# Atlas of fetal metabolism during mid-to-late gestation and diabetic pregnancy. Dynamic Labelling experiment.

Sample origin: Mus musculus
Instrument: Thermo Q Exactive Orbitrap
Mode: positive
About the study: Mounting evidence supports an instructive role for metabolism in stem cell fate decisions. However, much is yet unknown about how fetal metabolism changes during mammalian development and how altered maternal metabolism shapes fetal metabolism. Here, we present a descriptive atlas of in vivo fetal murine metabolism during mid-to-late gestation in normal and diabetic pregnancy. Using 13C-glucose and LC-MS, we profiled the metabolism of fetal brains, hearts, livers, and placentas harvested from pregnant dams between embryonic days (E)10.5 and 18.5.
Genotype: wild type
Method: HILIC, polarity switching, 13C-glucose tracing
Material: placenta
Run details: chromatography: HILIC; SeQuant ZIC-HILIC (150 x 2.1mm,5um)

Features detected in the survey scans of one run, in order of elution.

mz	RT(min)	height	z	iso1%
280.0959	9.63	3.9e3	-	-
244.8699	9.63	3.5e3	-	-
404.0242	9.69	3.6e4	-	-
260.1960	9.69	3.2e4	-	-
230.9636	9.69	2.1e4	-	-
426.0064	9.69	9.3e3	-	-
161.1282	9.69	6.1e3	-	-
208.9819	9.74	2.6e4	-	-
190.0100	9.74	1.6e4	-	-
221.1487	9.74	1.6e4	-	-
112.1080	9.74	1.4e4	-	-
712.5028	9.74	7.8e3	-	-
186.9999	9.80	5.4e4	1	12
140.9944	9.80	3.2e4	-	-
315.0788	9.80	2.2e4	-	-
327.0785	9.80	1.9e4	-	-
148.0601	9.80	1.8e4	-	-
238.0373	9.80	1.5e4	-	-
211.9921	9.80	1.1e4	-	-
897.0182	9.80	9.6e3	-	-
712.2163	9.80	9.3e3	-	-
160.0966	9.80	9.2e3	-	-
212.0611	9.80	8.8e3	-	-
166.1071	9.80	8.0e3	-	-
612.0692	9.80	7.8e3	-	-
712.0750	9.80	7.8e3	-	-
146.0809	9.80	6.5e3	-	-
176.1277	9.80	6.4e3	-	-
445.1185	9.80	5.7e3	-	-
536.1632	9.80	5.6e3	-	-
250.0445	9.80	4.8e3	-	-
227.2002	9.80	4.5e3	-	-
200.1278	9.80	4.1e3	-	-
444.0302	9.86	6.0e4	-	-
679.1030	9.86	5.9e4	1	29
733.1065	9.86	5.5e4	-	-
213.0939	9.86	5.5e4	-	-
130.0498	9.86	5.4e4	-	-
484.1154	9.86	5.3e4	-	-
711.1242	9.86	5.0e4	-	-
777.0700	9.86	3.5e4	1	31
590.0881	9.86	3.5e4	-	-
70.5705	9.86	3.5e4	-	-
194.1172	9.86	3.4e4	-	-
190.1071	9.86	2.5e4	-	-
484.2749	9.86	2.3e4	-	-
279.0925	9.86	2.3e4	-	-
219.1739	9.86	2.2e4	-	-
275.5664	9.86	2.1e4	-	-
126.0913	9.86	2.0e4	-	-
228.1952	9.86	1.8e4	-	-
154.0859	9.86	1.8e4	-	-
277.1984	9.86	1.6e4	-	-
423.1815	9.86	1.6e4	-	-
892.2877	9.86	1.4e4	-	-
258.1094	9.86	1.3e4	-	-
159.1125	9.86	1.2e4	-	-
466.0120	9.86	1.2e4	-	-
222.1121	9.86	1.1e4	-	-
158.0809	9.86	1.1e4	-	-
691.0579	9.86	1.1e4	-	-
153.1019	9.86	1.0e4	-	-
112.0755	9.86	9.4e3	-	-
218.1098	9.86	9.1e3	-	-
157.0969	9.86	8.5e3	-	-
139.0500	9.86	8.2e3	-	-
712.3603	9.86	7.5e3	-	-
723.0662	9.86	7.3e3	-	-
213.1229	9.86	7.2e3	-	-
314.1783	9.86	6.4e3	-	-
198.1234	9.86	5.3e3	-	-
237.0758	9.86	5.3e3	-	-
180.1015	9.86	4.6e3	-	-
354.2090	9.86	4.6e3	-	-
238.1792	9.86	4.5e3	-	-
188.1281	9.86	4.2e3	-	-
191.1637	9.86	4.2e3	-	-
193.1583	9.86	4.0e3	-	-
183.1377	9.86	3.9e3	-	-
95.0607	9.91	5.6e4	-	-
669.0769	9.91	5.2e4	1	38
136.0213	9.91	4.6e4	-	-
338.3405	9.91	2.6e4	1	36
400.1446	9.91	2.4e4	-	-
261.1204	9.91	2.2e4	-	-
799.0530	9.91	2.0e4	-	-
262.0498	9.91	1.9e4	-	-
701.0846	9.91	1.7e4	-	-
212.1112	9.91	1.4e4	-	-
846.3053	9.91	1.4e4	-	-
122.0811	9.91	1.4e4	-	-
134.0446	9.91	1.3e4	-	-
309.1646	9.91	1.3e4	-	-
230.2470	9.91	1.1e4	-	-
212.0750	9.91	9.7e3	-	-
113.1092	9.91	9.7e3	-	-
147.0801	9.91	9.4e3	-	-
821.0346	9.91	7.7e3	-	-
234.1844	9.91	7.4e3	-	-
226.1797	9.91	7.2e3	-	-
228.1227	9.91	6.7e3	-	-
150.1122	9.91	6.4e3	-	-
299.2572	9.91	5.2e3	-	-
231.1335	9.91	4.7e3	-	-
166.0860	9.91	4.2e3	-	-
262.8872	9.96	5.0e4	-	-
556.1363	9.96	4.6e4	-	-
284.8690	9.96	4.1e4	-	-
278.5715	9.96	1.9e4	-	-
306.8508	9.96	1.8e4	-	-
354.0252	9.96	1.7e4	-	-
183.9647	9.96	1.5e4	-	-
263.0865	9.96	1.4e4	-	-
386.2304	9.96	1.3e4	-	-
851.2607	9.96	1.2e4	-	-
829.2787	9.96	9.3e3	-	-
220.1323	9.96	7.0e3	-	-
119.0854	9.96	6.1e3	-	-
376.0069	9.96	5.0e3	-	-
204.9127	10.02	4.7e4	-	-
180.8941	10.02	2.2e4	-	-
355.0179	10.02	1.8e4	-	-
270.8838	10.02	1.7e4	-	-
284.8784	10.02	1.3e4	-	-
310.8763	10.02	1.3e4	-	-
220.8864	10.02	1.2e4	-	-
166.9159	10.02	7.5e3	-	-
130.1225	10.02	6.9e3	-	-
227.1148	10.07	1.0e4	-	-
220.9245	10.13	1.2e4	-	-
124.9374	10.13	8.5e3	-	-
242.8778	10.13	7.1e3	-	-
249.0707	10.13	6.3e3	-	-
262.9060	10.13	5.9e3	-	-
357.9882	10.13	5.2e3	-	-
398.8387	10.13	5.1e3	-	-
306.8698	10.13	4.8e3	-	-
282.8701	10.13	4.1e3	-	-
202.9333	10.13	3.7e3	-	-
120.9661	10.13	3.7e3	-	-
92.0710	10.13	3.0e3	-	-
78.9562	10.13	2.7e3	-	-
186.9116	10.19	5.2e4	-	-
142.9478	10.19	4.6e4	-	-
226.9038	10.19	3.3e4	-	-
250.8911	10.19	1.8e4	-	-
266.8961	10.19	1.5e4	-	-
242.9066	10.19	9.8e3	-	-
184.9195	10.19	8.1e3	-	-
332.8675	10.19	7.2e3	-	-
204.9221	10.19	6.3e3	-	-
284.8878	10.19	5.7e3	-	-
228.0059	10.19	3.9e3	-	-
318.8991	10.19	3.7e3	-	-
304.8805	10.19	3.5e3	-	-
130.9576	10.19	3.0e3	-	-
87.0445	10.19	2.9e3	-	-
290.8833	10.24	1.0e4	-	-
338.0294	10.24	8.5e3	-	-
207.9716	10.24	8.3e3	-	-
160.9011	10.24	7.1e3	-	-
147.1125	10.24	6.7e3	-	-
146.9253	10.24	6.5e3	-	-
156.0418	10.24	4.1e3	-	-
376.0166	10.24	3.9e3	-	-
247.9640	10.24	3.7e3	-	-
402.0142	10.24	3.4e3	-	-
328.8515	10.24	3.3e3	-	-
271.2256	10.24	3.2e3	-	-
396.8473	10.24	3.1e3	-	-
126.0219	10.30	1.0e4	-	-
202.8853	10.30	7.9e3	-	-
354.0347	10.30	6.9e3	-	-
446.8446	10.30	5.2e3	-	-
332.1843	10.30	3.3e3	-	-
279.1004	10.30	2.9e3	-	-
123.9643	10.30	2.9e3	-	-
208.9385	10.30	2.9e3	-	-
244.1901	10.30	2.6e3	-	-
291.1695	10.30	2.3e3	-	-
628.0644	10.36	2.9e4	1	28
650.0463	10.36	2.0e4	1	39
612.1028	10.36	1.9e4	-	-
609.0924	10.36	1.5e4	-	-
672.0279	10.36	1.3e4	-	-
634.0840	10.36	6.1e3	-	-
234.0642	10.36	4.7e3	-	-
118.0819	10.36	4.2e3	-	-
128.0817	10.36	3.5e3	-	-
268.1033	10.36	3.1e3	-	-
93.0702	10.36	3.1e3	-	-
103.0868	10.36	2.9e3	-	-
213.1842	10.36	2.6e3	-	-
299.2573	10.36	2.5e3	-	-
466.0120	10.42	3.1e4	-	-
188.1152	10.42	2.8e4	-	-
487.9944	10.42	1.6e4	-	-
152.0563	10.42	1.1e4	-	-
509.9761	10.42	1.0e4	-	-
156.9903	10.42	3.1e3	-	-
